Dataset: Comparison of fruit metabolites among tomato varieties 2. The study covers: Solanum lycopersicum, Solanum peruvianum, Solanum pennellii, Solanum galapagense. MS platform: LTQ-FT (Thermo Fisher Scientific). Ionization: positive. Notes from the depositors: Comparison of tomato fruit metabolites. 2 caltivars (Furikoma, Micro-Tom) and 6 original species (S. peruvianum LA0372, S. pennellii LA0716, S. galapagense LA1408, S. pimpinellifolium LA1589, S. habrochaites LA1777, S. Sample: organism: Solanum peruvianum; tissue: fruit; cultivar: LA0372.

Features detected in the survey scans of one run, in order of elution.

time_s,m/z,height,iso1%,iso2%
293,579.271,8.3e3,-,-
293,310.998,7.8e3,-,-
293,810.847,7.8e3,-,-
293,811.452,6.4e3,-,-
295,1114.562,1.5e4,-,-
296,267.948,7.4e3,-,-
296,641.272,7.0e3,-,-
300,553.266,2.5e4,-,-
303,821.407,7.5e3,100,-
305,810.466,6.3e3,-,-
307,1114.550,1.3e4,-,-
307,269.810,1.1e4,-,-
307,377.042,8.0e3,-,-
307,1115.010,5.4e3,-,-
309,609.291,4.8e4,-,-
309,236.181,3.1e3,-,-
310,810.434,2.7e4,-,-
310,1119.739,8.0e3,-,-
310,1219.574,7.5e3,-,-
310,1080.895,7.1e3,-,-
310,811.886,6.2e3,-,-
312,816.988,8.1e3,-,-
314,607.267,1.1e4,-,-
316,376.039,5.1e4,-,-
321,104.166,5.8e3,-,-
326,1123.640,7.4e3,-,-
326,1080.555,6.9e3,-,-
331,818.394,3.0e3,-,-
337,313.993,1.2e4,-,-
337,1219.570,8.3e3,-,-
337,269.814,7.4e3,-,-
337,821.410,7.3e3,-,-
337,579.270,6.6e3,-,-
337,309.987,4.7e3,-,-
337,310.007,4.5e3,-,-
338,830.393,1.1e4,-,-
338,310.998,7.5e3,-,-
338,265.951,6.7e3,-,-
342,625.279,6.1e3,-,-
342,307.991,5.0e3,-,-
